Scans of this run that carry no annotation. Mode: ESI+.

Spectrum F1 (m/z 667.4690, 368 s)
341.251; I=22 / 426.331; I=16 / 513.239; I=38 / 546.907; I=19 / 583.898; I=21 / 593.443; I=16 / 594.945; I=24 / 595.449; I=20 / 595.944; I=16 / 658.335; I=19 / 658.496; I=28 / 658.975; I=25 / 659.002; I=16 / 667.475; I=100

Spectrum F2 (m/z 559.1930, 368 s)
87.047; I=15 / 133.091; I=12 / 144.086; I=13 / 149.026; I=10 / 149.141; I=10 / 217.125; I=10 / 281.159; I=16 / 301.074; I=10 / 332.150; I=13 / 388.255; I=13 / 391.173; I=10 / 426.830; I=9 / 450.113; I=10 / 559.200; I=100

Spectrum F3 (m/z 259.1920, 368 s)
81.073; I=36 / 105.070; I=72 / 110.977; I=45 / 122.104; I=100 / 130.059; I=56 / 134.100; I=37 / 136.065; I=39 / 145.071; I=62 / 149.124; I=50 / 167.091; I=40 / 177.105; I=44 / 178.078; I=53 / 188.146; I=40 / 243.192; I=39

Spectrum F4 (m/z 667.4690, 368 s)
249.079; I=100 / 265.122; I=46 / 277.190; I=54 / 368.176; I=51 / 519.398; I=49 / 587.949; I=71 / 594.946; I=83 / 594.977; I=47 / 601.436; I=56 / 601.931; I=62 / 602.435; I=56 / 650.359; I=90 / 658.466; I=100 / 658.978; I=100

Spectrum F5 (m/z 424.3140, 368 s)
154.124; I=3 / 172.135; I=6 / 254.211; I=100 / 255.216; I=14

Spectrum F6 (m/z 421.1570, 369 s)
135.085; I=75 / 149.026; I=43 / 207.059; I=79 / 207.071; I=100 / 215.133; I=35 / 305.096; I=71 / 333.201; I=42 / 337.824; I=51 / 339.175; I=38 / 363.172; I=44 / 363.189; I=40 / 381.141; I=46 / 404.316; I=37 / 421.163; I=90

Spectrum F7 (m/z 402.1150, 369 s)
123.080; I=6 / 123.091; I=8 / 173.140; I=8 / 184.134; I=7 / 198.052; I=49 / 238.177; I=7 / 242.067; I=100 / 243.078; I=25 / 266.091; I=7 / 271.052; I=7 / 272.093; I=8 / 280.130; I=7 / 313.219; I=8 / 361.175; I=11

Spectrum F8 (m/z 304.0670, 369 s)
93.070; I=8 / 127.057; I=9 / 140.051; I=8 / 154.068; I=16 / 179.072; I=8 / 180.046; I=23 / 198.054; I=26 / 198.064; I=15 / 199.061; I=8 / 222.147; I=9 / 226.049; I=100 / 226.063; I=49 / 258.091; I=13 / 286.088; I=34

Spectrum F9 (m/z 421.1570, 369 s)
112.113; I=100 / 149.026; I=76 / 157.080; I=42 / 157.088; I=46 / 207.068; I=82 / 215.100; I=39 / 297.119; I=59 / 301.189; I=50 / 305.104; I=48 / 322.108; I=45 / 334.212; I=50 / 363.134; I=59 / 363.229; I=69 / 404.324; I=62

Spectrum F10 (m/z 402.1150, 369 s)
112.115; I=15 / 122.068; I=12 / 135.084; I=12 / 149.039; I=19 / 175.112; I=11 / 198.055; I=100 / 199.056; I=10 / 242.065; I=83 / 242.074; I=26 / 243.078; I=23 / 272.095; I=10 / 321.173; I=11 / 385.199; I=19 / 385.212; I=36

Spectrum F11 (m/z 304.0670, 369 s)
100.116; I=7 / 133.104; I=8 / 163.079; I=8 / 170.062; I=10 / 179.070; I=17 / 179.081; I=22 / 198.054; I=26 / 222.150; I=8 / 223.149; I=12 / 226.049; I=100 / 227.056; I=12 / 244.114; I=12 / 286.093; I=10 / 286.105; I=11

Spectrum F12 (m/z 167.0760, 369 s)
77.040; I=71 / 79.056; I=39 / 80.062; I=18 / 84.960; I=100 / 91.058; I=43 / 93.072; I=18 / 97.066; I=11 / 111.046; I=29 / 115.052; I=20 / 124.061; I=12 / 127.053; I=23 / 139.062; I=30 / 152.062; I=18 / 167.075; I=40

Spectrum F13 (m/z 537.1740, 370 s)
215.059; I=37 / 229.053; I=35 / 265.111; I=100 / 274.730; I=33 / 291.148; I=35 / 305.105; I=48 / 320.244; I=45 / 337.136; I=32 / 354.159; I=35 / 363.149; I=58 / 384.199; I=32 / 433.165; I=40 / 459.281; I=35 / 493.582; I=32

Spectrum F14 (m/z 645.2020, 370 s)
160.080; I=7 / 196.176; I=2 / 207.070; I=4 / 228.172; I=2 / 241.089; I=2 / 257.104; I=3 / 259.136; I=2 / 411.299; I=2 / 416.201; I=2 / 485.845; I=2 / 540.787; I=2 / 602.366; I=5 / 637.473; I=2 / 645.207; I=100

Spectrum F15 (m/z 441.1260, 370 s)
70.068; I=12 / 112.114; I=100 / 114.090; I=15 / 130.051; I=27 / 151.028; I=11 / 209.180; I=11 / 213.169; I=10 / 269.038; I=11 / 284.154; I=14 / 321.100; I=26 / 332.752; I=14 / 355.219; I=10 / 365.207; I=11 / 392.277; I=22

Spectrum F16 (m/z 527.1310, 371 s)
116.040; I=8 / 149.021; I=11 / 193.052; I=8 / 207.065; I=12 / 245.133; I=6 / 251.094; I=100 / 252.093; I=11 / 269.112; I=9 / 282.111; I=7 / 295.120; I=14 / 305.104; I=6 / 318.103; I=8 / 347.184; I=6 / 519.280; I=8

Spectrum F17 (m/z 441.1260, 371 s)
70.066; I=34 / 82.074; I=18 / 100.111; I=22 / 112.083; I=20 / 112.112; I=100 / 112.119; I=45 / 125.101; I=23 / 130.051; I=59 / 147.080; I=39 / 155.129; I=21 / 191.074; I=18 / 271.213; I=37 / 284.150; I=24 / 349.183; I=19

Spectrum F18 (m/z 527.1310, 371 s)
149.024; I=22 / 181.044; I=9 / 189.059; I=10 / 193.050; I=9 / 210.193; I=8 / 251.089; I=100 / 295.118; I=25 / 305.104; I=7 / 305.116; I=9 / 320.195; I=7 / 423.146; I=10 / 441.121; I=9 / 465.247; I=7 / 469.108; I=9

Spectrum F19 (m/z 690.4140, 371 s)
89.062; I=15 / 149.023; I=31 / 200.098; I=38 / 201.101; I=14 / 215.130; I=100 / 259.153; I=29 / 303.185; I=41 / 347.200; I=18 / 347.214; I=22 / 348.116; I=11 / 392.135; I=12 / 435.258; I=14 / 655.388; I=11 / 656.392; I=20

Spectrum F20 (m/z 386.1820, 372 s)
119.087; I=3 / 122.105; I=8 / 149.024; I=4 / 149.104; I=3 / 189.093; I=2 / 219.038; I=2 / 227.096; I=2 / 297.082; I=3 / 299.154; I=2 / 304.134; I=100 / 305.123; I=3 / 305.138; I=12 / 305.154; I=5 / 369.169; I=3

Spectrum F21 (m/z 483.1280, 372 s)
114.091; I=100 / 114.097; I=58 / 155.140; I=53 / 229.049; I=39 / 229.164; I=38 / 265.225; I=33 / 308.260; I=33 / 324.291; I=40 / 334.238; I=40 / 363.066; I=41 / 367.117; I=68 / 396.356; I=37 / 425.487; I=33 / 483.135; I=43

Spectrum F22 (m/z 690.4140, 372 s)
133.083; I=80 / 149.023; I=85 / 215.125; I=61 / 215.134; I=71 / 259.152; I=90 / 281.098; I=60 / 303.184; I=100 / 347.204; I=38 / 347.223; I=78 / 348.109; I=45 / 436.153; I=52 / 478.267; I=35 / 648.281; I=41 / 681.832; I=37

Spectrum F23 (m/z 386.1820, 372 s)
193.074; I=6 / 244.113; I=8 / 287.124; I=6 / 290.162; I=8 / 304.086; I=6 / 304.132; I=100 / 304.146; I=36 / 304.210; I=7 / 305.132; I=22 / 305.144; I=17 / 305.196; I=6 / 346.131; I=6 / 351.174; I=6 / 370.160; I=7

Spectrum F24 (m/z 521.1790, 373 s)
99.050; I=59 / 135.079; I=51 / 149.025; I=100 / 158.121; I=47 / 207.132; I=46 / 223.103; I=41 / 229.048; I=74 / 254.219; I=83 / 259.126; I=62 / 265.120; I=41 / 331.243; I=92 / 351.219; I=45 / 486.215; I=41 / 503.212; I=40

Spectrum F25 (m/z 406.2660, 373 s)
107.086; I=45 / 126.063; I=42 / 154.057; I=63 / 205.120; I=44 / 211.185; I=58 / 248.158; I=46 / 264.133; I=48 / 325.159; I=100 / 346.176; I=55 / 346.239; I=51 / 349.210; I=53 / 361.147; I=64 / 388.207; I=71 / 389.225; I=79

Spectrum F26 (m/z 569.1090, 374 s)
149.026; I=10 / 171.011; I=5 / 207.062; I=6 / 207.070; I=16 / 229.047; I=100 / 230.052; I=6 / 269.104; I=5 / 317.055; I=4 / 346.290; I=4 / 356.207; I=5 / 363.057; I=4 / 421.121; I=7 / 443.187; I=4 / 547.389; I=4

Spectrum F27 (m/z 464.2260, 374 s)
79.055; I=61 / 149.026; I=100 / 199.049; I=56 / 207.067; I=65 / 210.137; I=49 / 229.053; I=45 / 254.158; I=58 / 268.136; I=52 / 347.239; I=45 / 353.183; I=72 / 383.248; I=61 / 410.255; I=47 / 447.230; I=48 / 447.284; I=59

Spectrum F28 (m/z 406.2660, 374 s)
109.102; I=85 / 114.093; I=100 / 135.090; I=61 / 135.123; I=64 / 149.029; I=77 / 163.068; I=60 / 193.061; I=65 / 227.196; I=82 / 262.223; I=61 / 325.161; I=70 / 347.199; I=96 / 363.225; I=89 / 366.203; I=70 / 389.225; I=82

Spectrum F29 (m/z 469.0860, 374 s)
100.117; I=26 / 114.089; I=50 / 114.097; I=29 / 138.135; I=40 / 176.110; I=20 / 184.141; I=29 / 196.181; I=42 / 207.064; I=20 / 210.147; I=26 / 237.078; I=22 / 254.161; I=20 / 307.197; I=100 / 378.310; I=19 / 397.313; I=21

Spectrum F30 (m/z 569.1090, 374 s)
122.108; I=4 / 149.023; I=13 / 161.138; I=4 / 171.005; I=8 / 171.012; I=3 / 207.066; I=15 / 229.048; I=100 / 229.139; I=4 / 230.050; I=10 / 264.121; I=3 / 412.092; I=3 / 435.024; I=3 / 472.189; I=3 / 481.808; I=2

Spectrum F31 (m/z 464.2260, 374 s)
114.100; I=53 / 149.067; I=43 / 207.066; I=71 / 231.085; I=57 / 266.112; I=54 / 268.123; I=55 / 312.683; I=49 / 314.297; I=55 / 324.161; I=46 / 333.206; I=53 / 357.293; I=42 / 407.176; I=42 / 447.240; I=100 / 447.300; I=42

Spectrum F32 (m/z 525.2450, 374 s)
207.068; I=2 / 215.054; I=100 / 333.202; I=13 / 333.217; I=4 / 334.212; I=2

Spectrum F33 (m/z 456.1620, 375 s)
149.024; I=42 / 157.050; I=17 / 189.059; I=10 / 207.060; I=24 / 207.071; I=51 / 215.092; I=100 / 265.107; I=87 / 266.111; I=10 / 301.122; I=8 / 302.096; I=8 / 302.108; I=9 / 311.101; I=5 / 415.182; I=27 / 439.191; I=7

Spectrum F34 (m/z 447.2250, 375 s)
110.108; I=59 / 114.095; I=84 / 149.025; I=61 / 199.200; I=58 / 207.066; I=38 / 228.188; I=38 / 237.073; I=37 / 261.122; I=31 / 263.104; I=31 / 276.747; I=56 / 314.152; I=31 / 341.056; I=40 / 434.763; I=33 / 447.231; I=100

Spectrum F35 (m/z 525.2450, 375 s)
215.053; I=100 / 216.067; I=3 / 333.206; I=19 / 334.206; I=3 / 525.245; I=4

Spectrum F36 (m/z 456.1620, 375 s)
87.045; I=4 / 129.058; I=5 / 149.025; I=32 / 157.045; I=6 / 157.052; I=17 / 207.067; I=47 / 215.093; I=60 / 265.107; I=100 / 266.112; I=13 / 301.116; I=5 / 302.102; I=25 / 369.163; I=6 / 415.184; I=26 / 415.199; I=10

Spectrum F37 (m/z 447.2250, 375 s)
107.094; I=18 / 114.093; I=19 / 124.046; I=17 / 149.031; I=33 / 207.070; I=17 / 306.089; I=32 / 350.233; I=20 / 359.138; I=25 / 385.091; I=28 / 394.413; I=17 / 407.232; I=54 / 421.113; I=31 / 430.250; I=28 / 447.229; I=100

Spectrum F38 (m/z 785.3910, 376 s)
105.043; I=8 / 233.084; I=5 / 262.107; I=12 / 347.193; I=24 / 347.210; I=24 / 348.205; I=8 / 360.030; I=5 / 375.186; I=8 / 393.205; I=100 / 394.208; I=25 / 415.211; I=6 / 526.346; I=7 / 776.813; I=5 / 785.380; I=16

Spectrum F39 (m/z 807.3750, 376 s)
384.322; I=4 / 408.254; I=4 / 415.185; I=100 / 416.168; I=3 / 416.187; I=10 / 463.141; I=3 / 529.654; I=4 / 605.707; I=3 / 706.929; I=3 / 734.442; I=3 / 747.414; I=5 / 776.963; I=4 / 778.836; I=6 / 807.367; I=13

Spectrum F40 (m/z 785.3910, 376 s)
191.120; I=8 / 262.120; I=10 / 347.197; I=18 / 393.208; I=100 / 453.549; I=8 / 471.276; I=7 / 560.813; I=15 / 566.773; I=15 / 599.230; I=8 / 609.154; I=8 / 636.257; I=7 / 697.292; I=10 / 714.202; I=8 / 777.386; I=9

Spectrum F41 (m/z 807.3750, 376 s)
304.180; I=7 / 324.156; I=14 / 351.234; I=7 / 383.139; I=7 / 391.238; I=8 / 415.185; I=100 / 416.131; I=8 / 416.192; I=10 / 466.155; I=9 / 583.070; I=8 / 665.924; I=7 / 704.693; I=9 / 720.649; I=9 / 727.398; I=7

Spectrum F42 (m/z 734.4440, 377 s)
133.084; I=52 / 215.131; I=100 / 216.137; I=35 / 226.062; I=21 / 303.185; I=53 / 348.201; I=19 / 435.260; I=23 / 508.697; I=25 / 561.724; I=18 / 584.709; I=23 / 655.387; I=22 / 699.404; I=28 / 699.427; I=46 / 700.430; I=22

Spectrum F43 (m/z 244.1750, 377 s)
106.037; I=44 / 145.104; I=49 / 146.093; I=69 / 159.092; I=38 / 159.102; I=46 / 161.122; I=61 / 172.107; I=54 / 172.114; I=100 / 173.122; I=47 / 174.131; I=73 / 187.130; I=50 / 198.155; I=77 / 200.146; I=72 / 229.186; I=39

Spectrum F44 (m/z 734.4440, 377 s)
201.081; I=28 / 215.130; I=100 / 219.137; I=17 / 259.157; I=32 / 260.164; I=19 / 303.191; I=19 / 347.211; I=17 / 501.138; I=18 / 563.753; I=46 / 618.211; I=39 / 650.276; I=21 / 699.430; I=24 / 717.434; I=17 / 734.441; I=39

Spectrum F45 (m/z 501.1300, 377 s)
114.090; I=29 / 179.078; I=36 / 196.103; I=37 / 218.157; I=28 / 229.048; I=100 / 265.104; I=35 / 311.103; I=26 / 349.222; I=41 / 383.187; I=26 / 385.707; I=67 / 394.216; I=41 / 412.228; I=38 / 417.246; I=28 / 455.327; I=32

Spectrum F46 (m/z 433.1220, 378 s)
149.023; I=10 / 187.094; I=7 / 207.064; I=15 / 207.073; I=12 / 237.118; I=7 / 247.067; I=8 / 265.110; I=100 / 265.130; I=13 / 266.112; I=8 / 281.114; I=8 / 287.205; I=7 / 338.074; I=6 / 345.207; I=7 / 415.207; I=11

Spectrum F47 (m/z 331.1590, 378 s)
129.061; I=24 / 137.105; I=26 / 186.125; I=25 / 190.061; I=29 / 191.106; I=25 / 193.069; I=49 / 238.165; I=36 / 249.194; I=24 / 257.194; I=25 / 259.125; I=25 / 291.153; I=100 / 291.165; I=38 / 314.152; I=30 / 331.163; I=72

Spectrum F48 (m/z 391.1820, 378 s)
112.117; I=47 / 124.166; I=28 / 149.022; I=31 / 166.089; I=29 / 303.168; I=25 / 303.200; I=35 / 305.178; I=47 / 320.272; I=32 / 333.174; I=60 / 345.227; I=29 / 354.198; I=36 / 358.097; I=22 / 373.180; I=33 / 373.205; I=100

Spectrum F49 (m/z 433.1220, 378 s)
149.021; I=8 / 187.099; I=14 / 207.065; I=27 / 207.074; I=17 / 219.183; I=9 / 260.171; I=8 / 262.122; I=10 / 262.166; I=10 / 265.107; I=100 / 265.123; I=13 / 266.106; I=8 / 375.211; I=17 / 389.236; I=9 / 416.205; I=9

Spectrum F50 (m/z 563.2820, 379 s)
99.045; I=28 / 132.088; I=29 / 149.026; I=36 / 159.125; I=35 / 207.062; I=100 / 207.071; I=98 / 236.142; I=28 / 275.161; I=26 / 288.242; I=33 / 363.123; I=25 / 475.237; I=35 / 504.752; I=26 / 520.219; I=27 / 545.188; I=41

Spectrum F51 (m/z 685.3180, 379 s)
229.054; I=29 / 337.160; I=24 / 337.202; I=37 / 338.204; I=18 / 354.229; I=31 / 355.218; I=77 / 369.188; I=17 / 491.299; I=20 / 531.324; I=100 / 532.330; I=18 / 549.334; I=33 / 614.409; I=35 / 667.387; I=17 / 668.439; I=18

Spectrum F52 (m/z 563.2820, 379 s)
117.058; I=11 / 149.028; I=26 / 160.076; I=31 / 175.097; I=13 / 207.069; I=38 / 245.081; I=16 / 275.164; I=17 / 318.179; I=12 / 351.185; I=14 / 352.252; I=12 / 398.184; I=13 / 436.177; I=22 / 519.227; I=32 / 563.284; I=100

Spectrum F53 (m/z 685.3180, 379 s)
229.044; I=11 / 319.212; I=13 / 353.217; I=12 / 354.221; I=25 / 355.207; I=33 / 355.219; I=100 / 435.236; I=13 / 449.248; I=55 / 449.264; I=16 / 450.251; I=9 / 513.318; I=15 / 531.329; I=77 / 613.405; I=32 / 614.404; I=13

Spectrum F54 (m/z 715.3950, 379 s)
267.069; I=100 / 268.073; I=11 / 349.148; I=11 / 350.153; I=3 / 367.158; I=26 / 368.165; I=4 / 384.177; I=3 / 385.168; I=83 / 386.174; I=15 / 387.167; I=13 / 387.181; I=4 / 478.202; I=3 / 479.197; I=3

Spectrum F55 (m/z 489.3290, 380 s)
151.110; I=19 / 184.136; I=15 / 207.069; I=15 / 235.173; I=15 / 324.254; I=17 / 355.268; I=19 / 375.252; I=19 / 417.318; I=16 / 435.332; I=15 / 453.340; I=39 / 454.349; I=14 / 471.347; I=100 / 472.354; I=48 / 489.324; I=26

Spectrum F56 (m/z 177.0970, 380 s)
77.039; I=33 / 79.059; I=13 / 91.054; I=100 / 91.060; I=59 / 93.069; I=20 / 105.070; I=49 / 107.083; I=20 / 115.057; I=23 / 117.071; I=29 / 119.087; I=22 / 129.069; I=14 / 131.090; I=25 / 133.101; I=22 / 135.081; I=23

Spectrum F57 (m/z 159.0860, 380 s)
91.054; I=55 / 91.059; I=27 / 105.070; I=36 / 115.055; I=83 / 116.063; I=20 / 117.070; I=100 / 128.059; I=22 / 128.068; I=16 / 129.069; I=96 / 130.079; I=13 / 131.084; I=55 / 131.093; I=15 / 132.091; I=12 / 144.101; I=24

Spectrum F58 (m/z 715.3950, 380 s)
267.069; I=100 / 268.069; I=9 / 268.081; I=3 / 349.148; I=16 / 366.159; I=2 / 367.151; I=13 / 367.167; I=9 / 368.159; I=5 / 385.168; I=92 / 386.171; I=18 / 387.168; I=12 / 478.214; I=2 / 479.213; I=3 / 715.393; I=2

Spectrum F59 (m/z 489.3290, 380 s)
81.071; I=29 / 97.103; I=22 / 151.114; I=46 / 157.106; I=24 / 184.133; I=30 / 207.065; I=34 / 265.105; I=33 / 435.327; I=28 / 453.333; I=91 / 453.358; I=25 / 454.344; I=27 / 471.344; I=100 / 471.368; I=28 / 472.350; I=49

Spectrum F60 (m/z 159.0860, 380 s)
91.056; I=80 / 105.070; I=32 / 115.055; I=99 / 115.060; I=33 / 116.060; I=26 / 117.071; I=100 / 118.079; I=23 / 119.085; I=17 / 128.062; I=45 / 129.060; I=18 / 129.068; I=63 / 129.075; I=48 / 131.086; I=52 / 145.098; I=16

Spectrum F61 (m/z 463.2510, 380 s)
151.050; I=18 / 152.031; I=11 / 169.062; I=21 / 265.105; I=5 / 316.226; I=83 / 317.208; I=20 / 317.222; I=14 / 317.234; I=8 / 335.222; I=47 / 393.200; I=18 / 418.243; I=8 / 418.260; I=25 / 446.253; I=100 / 447.255; I=22

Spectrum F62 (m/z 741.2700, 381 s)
369.194; I=100 / 370.200; I=11

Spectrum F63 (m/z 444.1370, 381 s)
171.004; I=3 / 199.027; I=4 / 220.095; I=5 / 247.057; I=10 / 247.067; I=3 / 273.068; I=30 / 273.082; I=25 / 274.071; I=3 / 274.084; I=4 / 278.134; I=18 / 279.131; I=4 / 345.058; I=100 / 346.062; I=11 / 371.152; I=3

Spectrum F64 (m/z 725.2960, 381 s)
235.119; I=2 / 317.197; I=3 / 335.207; I=5 / 353.223; I=100 / 354.221; I=13 / 354.237; I=3 / 559.282; I=2 / 607.206; I=4 / 608.199; I=2 / 725.307; I=11

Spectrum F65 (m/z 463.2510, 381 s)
151.047; I=14 / 152.033; I=12 / 169.058; I=23 / 316.227; I=83 / 317.208; I=32 / 317.227; I=13 / 335.196; I=20 / 335.219; I=39 / 336.228; I=6 / 418.257; I=20 / 418.271; I=6 / 419.262; I=5 / 446.251; I=100 / 447.252; I=18

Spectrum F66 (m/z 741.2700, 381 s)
369.195; I=100 / 370.201; I=12

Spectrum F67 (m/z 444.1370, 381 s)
152.059; I=2 / 171.008; I=4 / 207.064; I=3 / 229.053; I=3 / 247.054; I=7 / 271.143; I=3 / 273.073; I=44 / 274.069; I=2 / 274.077; I=7 / 278.139; I=19 / 345.061; I=100 / 346.052; I=5 / 346.067; I=7 / 346.080; I=2

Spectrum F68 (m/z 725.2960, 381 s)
235.114; I=3 / 335.206; I=10 / 353.222; I=100 / 354.218; I=11 / 354.232; I=17 / 607.208; I=4 / 608.202; I=2

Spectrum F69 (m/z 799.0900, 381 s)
149.024; I=9 / 207.066; I=100 / 208.068; I=10 / 368.972; I=6 / 427.014; I=13 / 428.016; I=3 / 429.027; I=6 / 575.030; I=7 / 633.072; I=11 / 634.066; I=4 / 781.085; I=28 / 782.078; I=5 / 782.104; I=4 / 799.098; I=64

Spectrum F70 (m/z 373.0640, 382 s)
129.071; I=13 / 149.021; I=100 / 149.029; I=95 / 149.036; I=58 / 150.025; I=14 / 183.165; I=15 / 207.062; I=21 / 219.976; I=17 / 229.130; I=18 / 292.190; I=16 / 297.041; I=30 / 328.201; I=14 / 333.173; I=36 / 355.136; I=15

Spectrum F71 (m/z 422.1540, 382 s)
84.046; I=22 / 98.023; I=60 / 112.110; I=25 / 112.124; I=22 / 116.041; I=22 / 149.021; I=100 / 156.072; I=32 / 170.122; I=32 / 180.104; I=34 / 207.067; I=66 / 254.087; I=24 / 256.152; I=88 / 381.192; I=53 / 405.233; I=21

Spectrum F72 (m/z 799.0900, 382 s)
149.024; I=13 / 207.066; I=100 / 208.070; I=12 / 427.017; I=13 / 429.006; I=4 / 429.023; I=4 / 574.023; I=5 / 575.030; I=7 / 576.033; I=5 / 633.058; I=6 / 633.073; I=12 / 781.084; I=37 / 782.090; I=14 / 799.100; I=70

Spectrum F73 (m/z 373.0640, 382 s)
149.022; I=100 / 149.031; I=25 / 151.068; I=8 / 178.078; I=10 / 188.990; I=12 / 207.064; I=13 / 207.072; I=13 / 231.156; I=11 / 291.097; I=15 / 297.038; I=23 / 332.217; I=9 / 333.171; I=19 / 355.154; I=10 / 355.204; I=9

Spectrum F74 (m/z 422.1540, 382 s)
98.024; I=36 / 98.030; I=30 / 121.035; I=25 / 149.025; I=65 / 172.115; I=19 / 180.097; I=28 / 207.070; I=77 / 226.092; I=20 / 256.155; I=100 / 256.165; I=39 / 318.674; I=27 / 364.185; I=22 / 381.176; I=18 / 405.212; I=25

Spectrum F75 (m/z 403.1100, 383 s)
111.081; I=16 / 136.063; I=19 / 149.023; I=35 / 179.117; I=11 / 187.083; I=11 / 189.053; I=13 / 207.064; I=34 / 207.080; I=15 / 208.070; I=14 / 265.101; I=39 / 265.113; I=100 / 266.115; I=29 / 386.239; I=17 / 386.259; I=11

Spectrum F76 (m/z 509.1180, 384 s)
112.119; I=25 / 178.058; I=31 / 273.101; I=33 / 295.184; I=34 / 296.221; I=37 / 324.985; I=26 / 353.016; I=39 / 368.957; I=32 / 368.976; I=100 / 419.078; I=26 / 427.014; I=41 / 434.312; I=29 / 446.269; I=34 / 491.264; I=47

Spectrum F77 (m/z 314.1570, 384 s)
107.092; I=4 / 114.093; I=3 / 135.083; I=2 / 190.998; I=4 / 197.125; I=3 / 211.110; I=4 / 216.066; I=3 / 217.085; I=4 / 232.081; I=4 / 232.114; I=100 / 233.066; I=3 / 233.115; I=15 / 239.099; I=3 / 296.237; I=4

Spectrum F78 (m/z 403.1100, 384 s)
99.045; I=14 / 136.062; I=15 / 149.018; I=9 / 149.026; I=20 / 179.124; I=9 / 207.066; I=45 / 229.051; I=9 / 251.099; I=12 / 265.109; I=100 / 275.221; I=10 / 325.228; I=10 / 345.166; I=9 / 386.242; I=28 / 387.245; I=11

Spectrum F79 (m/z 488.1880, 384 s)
149.033; I=3 / 171.060; I=3 / 171.069; I=4 / 189.058; I=4 / 190.062; I=4 / 196.170; I=2 / 207.067; I=35 / 208.078; I=3 / 265.107; I=100 / 266.113; I=21 / 389.256; I=3 / 407.218; I=2 / 428.281; I=3 / 453.182; I=3

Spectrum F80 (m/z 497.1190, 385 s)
114.101; I=15 / 149.025; I=44 / 189.054; I=13 / 193.051; I=28 / 207.064; I=36 / 207.072; I=17 / 233.049; I=16 / 251.092; I=100 / 265.104; I=58 / 265.116; I=15 / 266.111; I=29 / 282.147; I=12 / 291.087; I=14 / 335.184; I=16

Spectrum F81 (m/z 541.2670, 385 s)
161.117; I=32 / 184.071; I=32 / 192.071; I=27 / 207.067; I=52 / 229.047; I=83 / 229.062; I=100 / 289.110; I=38 / 379.080; I=31 / 460.185; I=70 / 471.684; I=27 / 512.252; I=30 / 524.302; I=56 / 532.259; I=26 / 532.813; I=63

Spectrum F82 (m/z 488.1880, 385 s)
118.097; I=2 / 149.022; I=6 / 171.065; I=4 / 189.061; I=3 / 207.063; I=13 / 207.073; I=13 / 229.047; I=2 / 247.095; I=3 / 265.108; I=100 / 266.100; I=2 / 266.113; I=12 / 315.177; I=2 / 453.171; I=3

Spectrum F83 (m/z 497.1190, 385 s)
149.022; I=32 / 149.030; I=13 / 193.053; I=13 / 206.131; I=11 / 207.066; I=42 / 207.076; I=15 / 247.062; I=12 / 251.090; I=100 / 252.095; I=22 / 265.107; I=49 / 266.117; I=32 / 287.085; I=11 / 415.161; I=11 / 456.261; I=18

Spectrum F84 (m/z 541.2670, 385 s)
78.046; I=25 / 202.100; I=23 / 207.078; I=37 / 221.127; I=36 / 229.045; I=100 / 241.052; I=25 / 264.146; I=29 / 324.120; I=30 / 408.097; I=33 / 421.112; I=37 / 469.208; I=32 / 483.313; I=26 / 486.739; I=33 / 512.762; I=23

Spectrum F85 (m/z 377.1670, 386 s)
134.031; I=60 / 155.089; I=50 / 160.075; I=53 / 199.139; I=53 / 201.137; I=43 / 243.142; I=92 / 247.138; I=51 / 289.177; I=38 / 315.198; I=100 / 318.168; I=53 / 319.201; I=96 / 333.200; I=79 / 336.179; I=65 / 359.163; I=53

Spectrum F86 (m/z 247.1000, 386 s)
57.071; I=36 / 67.938; I=32 / 91.053; I=45 / 115.053; I=38 / 117.080; I=30 / 120.048; I=33 / 121.064; I=32 / 121.089; I=31 / 124.086; I=100 / 131.085; I=39 / 135.024; I=41 / 145.100; I=50 / 172.096; I=34 / 175.111; I=46

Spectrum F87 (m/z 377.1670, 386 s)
109.102; I=75 / 152.061; I=47 / 168.147; I=73 / 235.076; I=47 / 245.160; I=58 / 278.182; I=100 / 278.219; I=49 / 289.172; I=86 / 315.134; I=67 / 315.194; I=78 / 336.181; I=63 / 337.181; I=46 / 347.195; I=45 / 359.180; I=63

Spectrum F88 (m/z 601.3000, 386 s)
131.121; I=39 / 133.112; I=37 / 142.074; I=37 / 265.104; I=56 / 265.117; I=38 / 306.145; I=46 / 320.144; I=39 / 350.180; I=100 / 356.179; I=48 / 391.197; I=78 / 393.140; I=42 / 496.346; I=86 / 499.276; I=55 / 542.223; I=38

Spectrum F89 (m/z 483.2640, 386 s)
123.085; I=61 / 153.118; I=76 / 156.137; I=77 / 161.065; I=63 / 311.255; I=64 / 319.163; I=60 / 322.209; I=100 / 328.154; I=61 / 384.183; I=82 / 399.219; I=63 / 424.330; I=68 / 427.265; I=74 / 464.250; I=82 / 473.323; I=61

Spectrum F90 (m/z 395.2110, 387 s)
113.066; I=35 / 149.028; I=100 / 181.033; I=37 / 208.068; I=70 / 253.066; I=42 / 255.933; I=29 / 296.102; I=48 / 313.116; I=36 / 333.238; I=44 / 335.187; I=32 / 346.239; I=30 / 347.708; I=31 / 377.227; I=50 / 378.350; I=44

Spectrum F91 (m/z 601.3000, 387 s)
221.139; I=75 / 229.043; I=70 / 254.149; I=81 / 265.103; I=79 / 311.227; I=75 / 369.240; I=75 / 384.146; I=100 / 399.839; I=89 / 416.276; I=85 / 443.136; I=81 / 471.195; I=94 / 558.748; I=74 / 566.258; I=72 / 583.305; I=99

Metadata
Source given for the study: cover crops
Preparation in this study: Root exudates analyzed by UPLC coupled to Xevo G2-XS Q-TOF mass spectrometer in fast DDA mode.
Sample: material: root exudate
Project: CoverCrop RootExudates LCMS/MS DDA
Keywords: cover crops
